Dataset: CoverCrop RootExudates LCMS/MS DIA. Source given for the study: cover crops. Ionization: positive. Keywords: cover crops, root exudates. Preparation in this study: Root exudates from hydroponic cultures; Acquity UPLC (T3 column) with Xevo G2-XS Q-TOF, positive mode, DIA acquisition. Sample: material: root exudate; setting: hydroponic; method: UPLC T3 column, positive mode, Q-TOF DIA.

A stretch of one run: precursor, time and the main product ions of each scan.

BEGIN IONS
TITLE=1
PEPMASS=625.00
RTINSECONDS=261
149.024 10
204.981 11
311.183 5
365.121 100
366.125 18
508.300 13
569.314 22
570.318 6
620.400 32
621.402 10
END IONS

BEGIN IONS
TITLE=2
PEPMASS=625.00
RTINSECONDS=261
149.024 20
204.982 23
311.184 14
365.121 100
366.125 17
508.300 34
569.315 61
570.318 15
620.400 55
621.404 18
END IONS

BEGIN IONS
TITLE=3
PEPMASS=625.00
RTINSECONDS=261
149.024 26
204.981 29
311.183 22
365.121 49
429.049 14
508.300 45
569.315 100
570.318 25
620.400 64
621.403 20
END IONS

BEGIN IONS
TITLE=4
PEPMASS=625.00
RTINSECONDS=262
149.024 25
204.981 28
311.184 20
365.122 16
429.050 13
508.300 31
569.315 100
570.318 25
620.400 55
621.404 18
END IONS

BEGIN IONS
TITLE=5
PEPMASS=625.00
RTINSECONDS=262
149.024 28
204.981 31
311.183 18
385.972 14
429.050 16
508.300 22
569.315 100
570.318 24
620.400 53
621.403 17
END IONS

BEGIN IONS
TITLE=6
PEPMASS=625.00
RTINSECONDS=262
149.024 27
204.981 28
311.184 16
357.020 14
385.973 15
429.050 16
508.300 17
569.315 100
570.319 25
620.400 40
END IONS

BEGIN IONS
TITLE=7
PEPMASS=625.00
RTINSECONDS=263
149.024 17
204.981 18
311.184 9
363.069 9
385.973 9
429.050 10
508.300 14
569.315 100
570.318 25
620.400 20
END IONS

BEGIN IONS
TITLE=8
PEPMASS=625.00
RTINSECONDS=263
149.024 12
184.133 7
204.981 12
311.184 6
363.070 7
508.300 11
569.315 100
570.318 25
585.289 9
620.400 12
END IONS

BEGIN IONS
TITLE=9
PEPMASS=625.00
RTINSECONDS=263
149.024 12
184.134 10
204.982 10
311.184 7
363.070 10
508.300 9
569.315 100
570.319 24
585.290 8
620.400 13
END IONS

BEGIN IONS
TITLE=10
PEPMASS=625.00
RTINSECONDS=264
149.024 15
166.123 11
184.134 22
217.106 11
311.183 13
363.069 17
569.315 100
570.318 25
583.294 10
620.400 25
END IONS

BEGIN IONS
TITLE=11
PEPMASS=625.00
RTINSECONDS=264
149.024 31
166.123 39
184.134 80
217.105 26
284.223 38
311.184 32
363.070 49
421.241 28
569.316 100
620.400 50
END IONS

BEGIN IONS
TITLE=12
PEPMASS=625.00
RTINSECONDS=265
149.024 28
166.123 46
184.134 100
208.113 21
284.223 49
311.184 24
363.069 59
421.241 25
569.315 27
620.399 25
END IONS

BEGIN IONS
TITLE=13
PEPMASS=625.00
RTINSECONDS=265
149.024 26
166.123 49
184.134 100
202.144 17
208.112 18
284.223 48
311.184 23
363.069 60
421.241 26
435.221 15
END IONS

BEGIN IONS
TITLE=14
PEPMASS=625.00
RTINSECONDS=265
149.024 32
166.123 47
184.134 100
273.168 23
284.223 49
296.148 20
311.184 43
363.069 74
421.242 47
435.221 24
END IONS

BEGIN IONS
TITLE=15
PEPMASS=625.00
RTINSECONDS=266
166.123 35
184.134 78
273.167 45
284.223 39
311.184 89
363.069 70
421.241 100
435.221 45
449.310 49
495.249 35
END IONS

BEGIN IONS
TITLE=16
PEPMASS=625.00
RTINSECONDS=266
184.134 29
273.168 49
311.184 93
347.205 25
363.069 34
421.242 100
435.221 49
449.311 70
465.269 29
495.251 51
END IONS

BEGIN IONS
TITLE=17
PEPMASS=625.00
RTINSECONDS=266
112.113 21
271.152 23
273.168 63
311.184 87
347.204 30
421.241 100
435.220 60
449.310 84
465.268 39
495.250 56
END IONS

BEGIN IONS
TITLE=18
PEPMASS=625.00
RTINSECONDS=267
112.113 33
271.152 27
273.168 78
311.184 98
347.204 42
421.241 100
435.221 76
449.310 87
465.267 44
495.249 55
END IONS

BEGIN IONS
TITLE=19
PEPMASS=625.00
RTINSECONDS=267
112.113 31
273.168 52
311.184 84
347.205 44
421.242 100
435.221 61
449.310 54
465.267 27
479.249 26
495.250 25
END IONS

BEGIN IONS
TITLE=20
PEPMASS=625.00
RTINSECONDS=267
112.112 20
273.168 33
311.184 71
347.204 42
421.242 100
422.247 20
435.220 43
449.310 29
450.212 21
479.246 17
END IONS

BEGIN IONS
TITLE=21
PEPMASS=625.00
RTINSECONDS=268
84.960 14
112.113 15
273.168 34
311.184 57
347.204 40
421.242 100
422.244 17
435.221 43
449.310 23
450.212 21
END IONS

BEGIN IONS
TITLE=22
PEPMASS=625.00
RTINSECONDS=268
84.960 19
201.047 18
273.168 70
279.095 19
311.183 62
347.205 44
421.241 100
435.220 56
449.310 41
450.212 29
END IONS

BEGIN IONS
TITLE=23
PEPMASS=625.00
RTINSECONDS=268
84.960 19
112.112 18
273.168 100
296.147 23
311.183 46
347.205 36
421.241 82
435.221 54
449.310 54
450.213 28
END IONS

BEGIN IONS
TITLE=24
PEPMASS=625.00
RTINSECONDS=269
273.168 100
296.148 19
311.184 26
335.112 16
347.204 20
421.242 58
435.221 38
449.310 38
450.213 19
588.410 14
END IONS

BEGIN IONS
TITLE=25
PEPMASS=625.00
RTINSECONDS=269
273.168 100
296.148 21
311.183 23
335.111 18
347.204 15
421.241 59
435.220 35
449.310 22
450.213 15
588.410 15
END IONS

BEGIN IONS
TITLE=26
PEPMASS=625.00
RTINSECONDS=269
273.168 100
274.171 14
296.148 19
311.184 26
335.111 20
421.241 77
422.244 14
435.220 45
588.411 18
613.341 37
END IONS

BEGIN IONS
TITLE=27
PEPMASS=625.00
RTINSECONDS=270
273.168 100
296.147 14
311.183 23
335.111 17
421.241 83
422.245 17
435.220 48
588.409 24
613.341 69
614.345 18
END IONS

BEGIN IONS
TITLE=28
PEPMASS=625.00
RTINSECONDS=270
273.168 99
274.171 13
311.183 18
335.111 13
421.242 75
422.245 14
435.221 42
588.410 30
613.341 100
614.345 27
END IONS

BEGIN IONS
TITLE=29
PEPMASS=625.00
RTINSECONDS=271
273.168 80
274.171 11
311.184 15
335.112 8
421.241 55
422.245 10
435.221 28
588.410 24
613.341 100
614.345 27
END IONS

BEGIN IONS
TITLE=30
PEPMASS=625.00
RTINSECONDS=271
273.168 68
274.172 9
311.183 13
335.111 7
421.242 44
422.245 8
435.221 19
588.411 15
613.341 100
614.345 28
END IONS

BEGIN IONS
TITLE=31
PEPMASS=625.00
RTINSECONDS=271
273.168 63
274.171 8
311.184 12
421.111 6
421.241 31
435.220 12
588.410 6
613.341 100
614.345 27
615.347 6
END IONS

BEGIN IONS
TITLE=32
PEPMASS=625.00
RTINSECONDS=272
133.086 6
273.168 44
274.171 6
311.184 7
421.241 13
435.220 5
591.360 5
613.341 100
614.345 27
615.347 6
END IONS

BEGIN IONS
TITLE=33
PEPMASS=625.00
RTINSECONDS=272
133.087 5
181.051 4
273.168 29
311.184 4
591.360 5
613.341 100
614.345 27
615.347 6
END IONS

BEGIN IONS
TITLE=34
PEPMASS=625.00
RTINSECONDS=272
133.087 5
149.024 4
181.050 7
273.168 26
311.184 5
421.112 5
591.361 5
613.341 100
614.345 27
615.347 6
END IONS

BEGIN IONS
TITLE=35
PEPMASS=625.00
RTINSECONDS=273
121.066 6
149.024 7
181.050 13
273.168 28
311.184 9
421.112 8
449.310 6
613.342 100
614.345 27
615.347 6
END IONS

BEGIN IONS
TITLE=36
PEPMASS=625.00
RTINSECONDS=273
121.065 13
149.024 16
181.050 25
207.067 12
273.167 38
311.184 19
421.111 20
449.310 17
613.342 100
614.345 27
END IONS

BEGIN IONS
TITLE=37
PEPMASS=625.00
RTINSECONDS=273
121.065 26
149.024 49
181.050 41
205.082 25
207.067 32
273.168 76
311.183 44
421.112 64
449.310 46
613.342 100
END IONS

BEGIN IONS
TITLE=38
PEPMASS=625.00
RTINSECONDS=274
149.024 65
205.081 29
207.066 40
273.168 92
311.184 50
337.210 38
421.112 100
449.310 70
523.272 31
613.342 35
END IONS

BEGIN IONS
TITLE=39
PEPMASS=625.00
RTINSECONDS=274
149.024 68
207.066 37
273.168 84
296.148 29
305.100 20
311.184 40
337.211 31
421.112 100
449.310 84
523.273 25
END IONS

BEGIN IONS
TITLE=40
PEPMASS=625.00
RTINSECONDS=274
149.024 63
207.066 37
273.167 82
296.147 36
311.183 29
421.111 95
449.310 100
450.312 21
465.268 22
621.384 27
END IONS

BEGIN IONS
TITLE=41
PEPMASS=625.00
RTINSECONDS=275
149.024 57
207.066 32
273.167 77
296.147 50
311.183 26
421.111 83
449.310 100
450.313 22
465.268 28
621.384 42
END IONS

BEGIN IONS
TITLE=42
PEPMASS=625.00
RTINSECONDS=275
149.024 54
207.066 36
228.066 38
273.167 77
296.148 80
311.184 32
421.111 86
449.310 100
465.268 49
621.384 59
END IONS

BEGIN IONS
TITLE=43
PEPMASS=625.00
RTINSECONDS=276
149.024 59
207.066 39
228.066 55
273.167 57
296.148 100
421.111 86
449.310 67
465.268 71
479.246 40
621.384 70
END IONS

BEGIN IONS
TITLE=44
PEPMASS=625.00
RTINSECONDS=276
149.024 73
186.091 45
207.066 42
228.067 49
296.148 99
311.183 39
421.111 100
465.267 100
479.247 60
621.384 77
END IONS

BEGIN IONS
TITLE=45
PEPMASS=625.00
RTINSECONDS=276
149.024 60
186.092 52
207.066 34
285.132 38
296.147 55
421.112 83
465.268 100
479.246 44
509.293 31
621.384 55
END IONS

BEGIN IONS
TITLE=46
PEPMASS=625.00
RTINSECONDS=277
149.024 69
186.092 50
207.066 29
285.132 39
296.148 35
305.101 42
421.111 70
465.268 100
479.247 42
621.384 51
END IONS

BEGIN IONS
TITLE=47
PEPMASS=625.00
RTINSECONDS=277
149.024 100
186.092 40
200.071 38
285.131 45
296.147 33
305.100 88
421.111 72
465.267 99
479.246 51
621.383 68
END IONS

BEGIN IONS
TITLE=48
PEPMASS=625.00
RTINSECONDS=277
149.024 100
200.071 39
261.131 18
285.132 38
296.148 22
305.100 95
421.112 40
465.268 53
479.247 41
621.384 55
END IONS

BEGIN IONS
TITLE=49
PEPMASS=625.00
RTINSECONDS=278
149.024 100
200.071 39
285.131 32
296.147 15
305.100 92
306.104 14
421.111 25
465.267 33
479.247 30
621.384 40
END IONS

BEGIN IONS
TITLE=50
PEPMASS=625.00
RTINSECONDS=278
149.024 100
200.071 40
207.066 12
285.131 28
305.100 95
306.104 15
421.111 20
465.267 31
479.247 26
621.384 27
END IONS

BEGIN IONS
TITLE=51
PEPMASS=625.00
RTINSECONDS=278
149.024 100
200.071 38
207.066 12
285.132 18
305.101 93
306.104 14
421.111 17
465.268 36
479.247 19
621.384 22
END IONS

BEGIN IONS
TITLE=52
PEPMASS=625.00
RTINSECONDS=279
121.029 10
149.024 100
200.071 32
207.066 12
305.100 89
306.104 14
421.111 19
465.268 36
479.246 14
621.384 21
END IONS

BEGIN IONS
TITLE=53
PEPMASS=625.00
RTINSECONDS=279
121.029 10
149.024 100
200.071 24
207.066 12
305.100 83
306.104 12
421.112 18
465.268 27
479.246 10
621.385 18
END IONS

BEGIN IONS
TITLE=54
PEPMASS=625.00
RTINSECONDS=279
121.029 10
149.024 100
150.027 9
200.071 21
207.066 11
305.101 77
306.104 11
421.112 14
465.267 19
621.384 14
END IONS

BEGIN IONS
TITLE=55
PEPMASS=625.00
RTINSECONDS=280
121.029 9
149.024 100
150.027 8
200.071 21
207.066 11
305.101 72
306.104 11
421.111 12
465.268 17
621.384 11
END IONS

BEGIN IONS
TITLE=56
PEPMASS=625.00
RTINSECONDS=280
121.029 9
149.024 100
150.027 8
200.071 22
207.066 11
305.100 70
306.104 11
421.111 11
465.267 22
621.384 9
END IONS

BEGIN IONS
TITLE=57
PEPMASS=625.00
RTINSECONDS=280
121.029 9
149.024 100
200.071 22
207.066 14
305.100 76
306.104 11
421.111 11
465.267 36
479.246 13
621.383 9
END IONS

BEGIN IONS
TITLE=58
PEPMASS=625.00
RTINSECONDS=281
149.024 100
200.071 18
207.066 17
305.100 86
306.104 13
421.111 12
465.267 48
466.271 10
479.246 20
621.383 11
END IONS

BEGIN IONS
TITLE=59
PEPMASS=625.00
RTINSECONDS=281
149.024 100
200.071 10
207.066 17
247.058 12
305.100 88
306.104 13
465.268 52
466.271 10
479.247 27
562.394 11
END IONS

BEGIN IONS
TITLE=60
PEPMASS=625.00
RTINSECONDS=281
121.029 9
149.024 100
207.066 16
247.058 15
305.100 90
306.104 13
465.267 45
466.271 10
479.247 27
562.394 16
END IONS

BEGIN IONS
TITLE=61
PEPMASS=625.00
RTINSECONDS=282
121.029 9
149.024 100
207.065 14
247.058 15
305.100 88
306.104 13
465.267 46
466.271 10
479.246 23
562.394 17
END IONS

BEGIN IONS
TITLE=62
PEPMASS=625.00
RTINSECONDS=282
121.029 9
149.024 100
150.027 8
207.066 13
247.058 15
305.100 81
306.104 12
465.267 41
479.246 16
562.394 12
END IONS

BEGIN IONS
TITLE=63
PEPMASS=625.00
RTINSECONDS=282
121.029 9
149.024 100
150.027 8
200.071 11
207.066 13
247.058 13
305.100 73
306.104 11
465.267 29
479.247 11
END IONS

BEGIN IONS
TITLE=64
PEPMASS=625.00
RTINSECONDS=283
121.029 9
149.024 100
150.027 8
200.071 17
207.066 13
247.058 14
305.100 73
306.104 11
465.268 18
479.247 7
END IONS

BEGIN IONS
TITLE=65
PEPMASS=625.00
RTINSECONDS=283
121.029 9
149.024 100
150.027 8
200.071 23
207.066 13
247.058 13
305.100 69
306.104 11
465.267 12
479.246 6
END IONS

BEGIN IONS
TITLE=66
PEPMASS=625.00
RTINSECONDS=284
121.029 9
149.024 100
150.027 8
200.071 31
207.066 14
247.058 14
305.100 71
306.104 11
317.194 5
465.267 6
END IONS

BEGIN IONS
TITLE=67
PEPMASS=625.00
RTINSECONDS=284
121.029 9
149.024 100
150.027 8
200.071 38
207.066 12
247.058 14
305.100 72
306.104 11
317.194 5
562.393 6
END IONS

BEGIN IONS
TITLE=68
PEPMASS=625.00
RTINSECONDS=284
121.029 9
149.024 100
150.027 8
200.071 56
207.066 13
247.058 15
305.100 79
306.104 12
365.193 8
562.394 10
END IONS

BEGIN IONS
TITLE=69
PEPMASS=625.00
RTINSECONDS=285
149.024 93
156.081 13
200.071 100
201.074 13
207.066 14
247.058 16
305.100 86
306.104 12
365.194 14
562.394 11
END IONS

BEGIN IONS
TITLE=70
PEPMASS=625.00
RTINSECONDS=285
149.024 44
156.081 12
200.071 100
201.074 13
207.066 8
247.058 9
305.100 43
365.194 12
421.111 7
562.394 6
END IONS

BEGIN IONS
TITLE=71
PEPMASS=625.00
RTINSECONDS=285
121.065 9
149.024 28
156.081 10
181.050 11
200.071 100
201.074 14
305.100 31
365.194 14
421.111 7
509.294 7
END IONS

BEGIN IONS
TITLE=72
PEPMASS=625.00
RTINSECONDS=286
121.065 21
149.024 32
156.081 10
181.050 26
200.071 100
201.074 13
247.059 8
305.100 39
332.150 9
365.194 17
END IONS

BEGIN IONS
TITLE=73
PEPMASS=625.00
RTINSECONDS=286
121.065 45
149.024 50
181.050 61
200.071 100
201.073 13
305.100 67
332.150 21
354.131 18
365.194 19
509.293 17
END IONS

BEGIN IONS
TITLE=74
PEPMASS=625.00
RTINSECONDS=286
121.065 71
149.023 55
177.055 21
181.050 100
200.071 66
305.100 82
332.150 36
354.131 35
365.194 19
509.293 28
END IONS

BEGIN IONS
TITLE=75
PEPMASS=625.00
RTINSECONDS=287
121.065 69
149.024 35
177.055 20
181.050 100
200.071 27
305.100 53
332.150 38
354.132 42
509.293 26
562.393 15
END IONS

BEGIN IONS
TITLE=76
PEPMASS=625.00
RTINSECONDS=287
121.065 69
149.024 20
177.055 15
181.050 100
305.100 28
332.150 39
354.131 52
509.293 21
523.273 15
562.394 16
END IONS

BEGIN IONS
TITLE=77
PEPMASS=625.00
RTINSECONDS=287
121.065 65
149.024 12
181.050 100
305.100 14
332.150 39
354.131 60
355.134 11
509.293 15
523.272 14
562.394 20
END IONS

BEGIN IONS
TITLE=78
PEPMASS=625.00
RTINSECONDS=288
121.065 62
181.050 100
182.053 10
305.100 11
332.149 44
354.131 70
355.134 13
509.293 12
523.272 11
562.393 20
END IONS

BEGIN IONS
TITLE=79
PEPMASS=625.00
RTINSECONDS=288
121.065 73
178.087 9
181.050 100
182.054 10
305.101 12
332.151 45
354.132 64
355.136 12
509.294 10
562.396 15
END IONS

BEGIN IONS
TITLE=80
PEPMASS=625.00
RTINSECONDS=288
121.065 62
149.024 10
181.050 100
305.100 15
332.150 44
354.131 65
355.135 12
365.193 11
509.293 13
562.394 16
END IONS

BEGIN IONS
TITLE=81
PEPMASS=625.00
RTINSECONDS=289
121.065 60
149.024 17
181.050 100
305.100 22
332.150 42
354.132 53
355.135 10
365.194 17
509.294 17
562.394 16
END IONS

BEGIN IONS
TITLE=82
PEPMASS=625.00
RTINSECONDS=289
121.065 63
149.024 36
181.050 100
305.101 40
332.150 36
354.132 38
365.194 31
509.294 33
523.273 15
562.394 21
END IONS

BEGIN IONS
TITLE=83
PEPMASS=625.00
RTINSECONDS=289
121.065 63
145.076 37
149.024 91
181.050 90
305.100 100
332.150 33
365.194 63
509.294 86
523.273 31
562.394 36
END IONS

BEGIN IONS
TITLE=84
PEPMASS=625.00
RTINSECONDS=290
118.065 33
145.076 40
149.024 99
181.050 26
247.058 26
305.100 93
365.194 49
509.294 100
523.272 29
562.394 30
END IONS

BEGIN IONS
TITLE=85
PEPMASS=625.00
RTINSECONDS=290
118.066 31
145.076 41
149.024 89
227.156 23
247.059 22
305.100 86
365.194 43
509.294 100
523.273 27
562.394 30
END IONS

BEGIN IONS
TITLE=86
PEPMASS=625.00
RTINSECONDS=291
118.066 31
145.076 40
149.024 83
227.155 24
305.101 80
365.194 56
509.294 100
510.297 22
523.273 33
562.395 35
END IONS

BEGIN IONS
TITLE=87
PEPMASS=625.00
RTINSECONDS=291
118.065 29
145.076 37
149.024 73
227.155 21
305.100 72
365.194 88
509.294 100
510.298 21
523.273 49
562.395 51
END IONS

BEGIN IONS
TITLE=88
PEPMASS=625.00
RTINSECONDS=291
145.077 22
149.024 47
214.087 20
305.100 43
365.194 100
366.199 19
435.256 20
509.294 85
523.273 50
562.395 60
END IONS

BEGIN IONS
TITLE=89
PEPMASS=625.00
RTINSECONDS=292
149.024 26
305.100 20
307.152 19
365.194 100
366.197 18
435.257 22
509.294 89
510.297 20
523.273 48
562.394 57
END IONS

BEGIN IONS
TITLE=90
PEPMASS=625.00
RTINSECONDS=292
149.023 15
207.066 14
307.152 18
365.194 89
366.197 17
435.257 19
509.293 100
510.298 23
523.273 43
562.394 39
END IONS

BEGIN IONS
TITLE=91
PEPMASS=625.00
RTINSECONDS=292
149.024 12
207.066 12
307.152 17
365.194 92
366.198 18
435.257 15
509.294 100
510.297 23
523.273 36
562.394 21
END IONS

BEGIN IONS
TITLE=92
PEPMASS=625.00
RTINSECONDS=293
149.024 12
207.066 12
307.153 19
365.194 100
366.197 19
435.255 11
450.295 12
509.294 89
510.297 19
523.273 34
END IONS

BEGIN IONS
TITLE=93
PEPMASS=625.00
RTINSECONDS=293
149.024 14
207.065 16
233.202 13
307.152 17
365.194 100
366.197 20
450.294 16
509.294 71
510.297 15
523.273 33
END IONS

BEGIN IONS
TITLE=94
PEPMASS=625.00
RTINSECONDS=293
149.024 23
207.066 28
233.202 23
307.153 17
365.194 100
366.198 19
421.111 17
450.294 29
509.293 53
523.274 39
END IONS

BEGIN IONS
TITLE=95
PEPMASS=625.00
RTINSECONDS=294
149.024 39
151.123 24
207.066 50
233.202 40
307.152 23
365.194 100
421.111 32
450.294 65
509.293 35
523.273 45
END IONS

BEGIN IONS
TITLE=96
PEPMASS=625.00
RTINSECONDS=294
149.024 54
151.123 32
207.066 69
233.202 56
297.219 30
311.184 29
365.194 86
421.112 48
450.295 100
523.273 40
END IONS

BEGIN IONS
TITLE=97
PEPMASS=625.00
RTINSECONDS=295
149.024 54
151.124 33
207.066 71
233.202 54
307.152 24
311.184 35
365.194 58
421.112 50
450.294 100
523.273 28
END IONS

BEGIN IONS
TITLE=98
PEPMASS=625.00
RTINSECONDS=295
149.024 71
151.123 53
207.066 96
233.202 91
311.183 50
365.194 73
384.204 46
421.111 68
450.294 100
553.319 43
END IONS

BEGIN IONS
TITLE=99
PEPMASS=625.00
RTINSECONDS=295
149.024 57
151.123 56
207.066 67
233.202 100
311.183 30
365.194 61
384.204 47
421.111 56
450.294 48
553.320 47
END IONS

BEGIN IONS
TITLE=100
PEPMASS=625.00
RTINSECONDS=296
69.045 24
149.024 37
151.123 56
207.066 41
233.202 100
307.152 19
365.194 49
384.204 34
421.111 44
553.320 39
END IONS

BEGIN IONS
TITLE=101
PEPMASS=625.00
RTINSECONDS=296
69.045 23
149.024 37
151.123 55
207.066 38
229.048 22
233.202 100
365.194 41
421.111 48
553.319 32
567.299 22
END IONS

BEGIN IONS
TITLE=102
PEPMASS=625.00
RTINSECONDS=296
149.023 58
151.123 59
177.055 31
207.066 57
229.048 39
233.202 100
365.194 54
421.111 74
553.320 42
567.299 40
END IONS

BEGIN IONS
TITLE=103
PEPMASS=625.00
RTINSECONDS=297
149.024 77
151.123 43
207.066 71
229.048 47
233.202 78
361.220 44
365.194 63
421.111 100
553.320 62
567.299 47
END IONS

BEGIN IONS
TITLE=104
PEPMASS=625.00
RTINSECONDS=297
149.024 79
177.055 50
207.066 72
229.048 45
233.202 41
361.220 45
365.194 60
421.111 100
553.320 67
567.299 45
END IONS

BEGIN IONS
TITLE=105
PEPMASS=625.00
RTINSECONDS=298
145.029 34
149.024 81
177.055 61
207.066 71
229.048 38
361.220 39
365.194 54
421.111 100
553.320 60
567.299 43
END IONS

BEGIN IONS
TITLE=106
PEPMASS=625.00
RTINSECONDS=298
121.065 34
145.029 42
149.024 82
177.055 78
207.066 70
361.220 36
365.194 43
421.111 100
553.320 61
567.299 38
END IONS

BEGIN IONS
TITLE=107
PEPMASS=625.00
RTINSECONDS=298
121.065 33
145.029 43
149.024 81
177.055 80
207.066 66
302.212 33
365.194 37
421.111 100
553.319 78
567.299 35
END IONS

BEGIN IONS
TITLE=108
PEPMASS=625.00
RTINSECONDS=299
121.065 26
145.029 32
149.024 60
177.055 56
207.066 53
361.220 28
365.194 34
421.111 84
553.320 100
567.299 32
END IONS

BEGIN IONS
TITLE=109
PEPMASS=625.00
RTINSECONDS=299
145.029 14
149.024 35
177.055 25
207.066 31
361.220 17
365.194 28
421.111 47
553.320 100
554.324 25
567.299 25
END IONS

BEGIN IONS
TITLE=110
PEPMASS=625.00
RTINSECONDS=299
149.024 29
177.055 12
207.066 22
361.220 11
365.194 27
421.111 34
545.286 12
553.319 100
554.323 25
567.299 28
END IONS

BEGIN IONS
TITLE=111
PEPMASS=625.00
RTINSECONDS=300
149.024 30
207.066 23
361.220 11
365.194 36
421.111 35
450.294 10
545.286 15
553.320 100
554.323 24
567.299 42
END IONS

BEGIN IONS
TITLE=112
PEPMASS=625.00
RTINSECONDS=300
149.024 44
207.066 34
365.194 60
381.188 15
421.111 35
450.294 24
545.286 23
553.320 100
554.324 24
567.299 61
END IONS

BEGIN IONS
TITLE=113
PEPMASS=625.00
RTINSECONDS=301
149.024 51
207.066 42
365.194 77
421.112 29
450.294 43
545.286 25
553.320 100
554.323 24
567.299 66
603.913 23
END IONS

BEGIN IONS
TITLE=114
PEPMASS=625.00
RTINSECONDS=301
149.024 42
207.066 36
365.194 68
421.111 24
450.294 33
545.287 17
553.320 100
554.324 23
567.299 49
603.912 20
END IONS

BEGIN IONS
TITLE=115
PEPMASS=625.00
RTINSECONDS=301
149.024 39
207.066 37
229.049 19
365.194 62
421.111 28
450.294 15
553.320 100
554.323 24
567.299 37
603.912 16
END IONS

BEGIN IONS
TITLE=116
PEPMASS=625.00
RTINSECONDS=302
149.024 60
207.066 43
229.049 27
307.153 14
365.194 59
406.216 18
421.111 39
553.320 100
554.324 25
567.299 32
END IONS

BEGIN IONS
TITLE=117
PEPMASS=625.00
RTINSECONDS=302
121.029 20
149.024 89
207.066 58
229.048 38
365.194 58
406.217 25
421.111 53
553.320 100
554.323 25
567.299 32
END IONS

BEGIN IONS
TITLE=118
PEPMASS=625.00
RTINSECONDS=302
121.029 22
149.024 100
207.066 64
229.048 40
365.194 42
406.218 18
421.111 52
553.320 62
554.323 15
567.300 25
END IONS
